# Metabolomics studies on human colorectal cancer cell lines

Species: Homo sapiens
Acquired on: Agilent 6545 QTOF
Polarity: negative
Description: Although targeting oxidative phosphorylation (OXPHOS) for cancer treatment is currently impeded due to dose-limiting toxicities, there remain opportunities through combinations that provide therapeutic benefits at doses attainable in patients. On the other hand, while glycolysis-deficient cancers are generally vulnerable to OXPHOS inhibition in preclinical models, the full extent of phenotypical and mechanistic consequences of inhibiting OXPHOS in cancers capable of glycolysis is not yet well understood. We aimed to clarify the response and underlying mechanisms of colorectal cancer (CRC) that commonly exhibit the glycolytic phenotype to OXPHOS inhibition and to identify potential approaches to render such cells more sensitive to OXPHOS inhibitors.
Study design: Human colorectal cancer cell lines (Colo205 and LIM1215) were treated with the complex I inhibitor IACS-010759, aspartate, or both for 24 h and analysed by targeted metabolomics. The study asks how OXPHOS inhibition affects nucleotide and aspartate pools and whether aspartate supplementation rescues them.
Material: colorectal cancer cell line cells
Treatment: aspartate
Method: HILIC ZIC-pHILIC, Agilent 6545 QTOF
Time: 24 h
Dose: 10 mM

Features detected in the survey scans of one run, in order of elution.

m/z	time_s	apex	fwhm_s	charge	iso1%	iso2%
190.999	125	8.8e3	3	-	-	-
147.009	125	7.3e3	5	-	-	-
300.050	125	6.2e3	7	-	-	-
507.080	125	3.8e3	8	-	-	-
525.576	126	1.2e4	5	2	95	-
707.601	126	1.2e4	5	-	-	-
687.123	126	1.1e4	7	-	-	-
853.173	126	1.1e4	6	1	46	-
251.031	126	1.1e4	5	-	-	-
233.039	126	1.0e4	11	-	-	-
816.157	126	9.9e3	7	-	-	-
1034.144	126	9.6e3	5	1	89	-
725.610	126	9.6e3	5	-	-	-
669.113	126	9.5e3	7	-	-	-
425.587	126	9.5e3	7	-	-	-
164.051	126	9.4e3	13	-	-	-
478.398	126	9.4e3	3	-	-	-
298.055	126	9.3e3	6	-	-	-
721.159	126	9.1e3	5	-	-	-
670.103	126	9.1e3	7	1	52	-
423.084	126	8.8e3	5	-	-	-
165.019	126	8.5e3	11	-	-	-
836.159	126	8.4e3	6	-	-	-
343.055	126	8.3e3	9	-	-	-
345.087	126	8.0e3	7	-	-	-
562.872	126	7.9e3	72	-	-	-
808.146	126	7.8e3	4	-	-	-
449.063	126	7.7e3	8	1	32	-
199.087	126	7.7e3	5	-	-	-
294.539	126	7.6e3	7	-	-	-
617.612	126	7.5e3	6	-	-	-
452.082	126	7.4e3	7	-	-	-
426.582	126	7.2e3	6	-	-	-
251.049	126	7.1e3	5	-	-	-
553.577	126	7.1e3	5	-	-	-
463.075	126	7.1e3	6	-	-	-
834.167	126	7.0e3	7	-	-	-
483.405	126	7.0e3	3	-	-	-
611.422	126	6.9e3	4	-	-	-
651.102	126	6.8e3	6	-	-	-
208.042	126	6.7e3	11	-	-	-
534.581	126	6.7e3	5	-	-	-
206.027	126	6.7e3	7	-	-	-
739.171	126	6.2e3	7	-	-	-
626.115	126	6.2e3	5	-	-	-
607.610	126	5.7e3	4	-	-	-
773.152	126	5.6e3	6	-	-	-
1108.160	126	5.4e3	3	-	-	-
725.113	126	5.2e3	5	-	-	-
509.112	126	5.1e3	7	-	-	-
630.118	126	5.0e3	7	-	-	-
744.118	126	4.9e3	7	-	-	-
459.097	126	4.9e3	7	-	-	-
445.067	126	4.6e3	5	-	-	-
449.088	126	4.6e3	8	-	-	-
139.999	126	4.5e3	9	-	-	-
272.544	126	4.2e3	5	-	-	-
334.052	126	4.1e3	5	-	-	-
710.101	126	4.0e3	5	-	-	-
118.029	126	3.9e3	8	-	-	-
629.120	126	3.8e3	4	-	-	-
695.106	126	3.8e3	4	-	-	-
281.003	126	3.4e3	3	-	-	-
463.399	126	3.4e3	11	-	-	-
180.030	126	3.4e3	9	-	-	-
1007.000	126	3.3e3	56	-	-	-
557.102	126	3.3e3	6	-	-	-
162.020	126	3.1e3	5	-	-	-
331.098	126	3.1e3	7	-	-	-
335.713	126	2.8e3	3	-	-	-
344.062	126	9.7e3	11	-	-	-
225.012	126	8.0e3	6	-	-	-
303.544	126	7.3e3	7	-	-	-
165.036	126	6.5e3	14	-	-	-
139.004	126	6.4e3	8	-	-	-
556.105	126	4.8e3	8	-	-	-
181.009	126	4.2e3	4	-	-	-
689.115	126	4.1e3	7	-	-	-
467.076	126	4.0e3	11	-	-	-
871.186	126	3.7e3	6	-	-	-
346.141	126	3.3e3	5	-	-	-
157.024	126	2.7e3	7	-	-	-
502.568	126	2.5e3	6	-	-	-
304.043	127	7.8e3	8	-	-	-
526.118	127	6.3e3	5	-	-	-
316.533	127	5.9e3	8	-	-	-
268.028	127	5.5e3	18	-	-	-
325.066	127	4.7e3	11	-	-	-
606.077	127	4.6e3	8	-	-	-
472.058	127	4.6e3	8	-	-	-
240.999	127	4.5e3	14	-	-	-
124.988	127	3.5e3	13	-	-	-
606.107	127	3.2e3	8	-	-	-
281.549	127	3.0e3	5	-	-	-
94.005	127	2.8e3	53	-	-	-
386.572	127	2.7e3	7	-	-	-
562.093	127	2.7e3	7	-	-	-
240.015	127	2.6e3	13	-	-	-
330.117	128	8.0e3	7	-	-	-
121.029	128	7.8e3	12	-	-	-
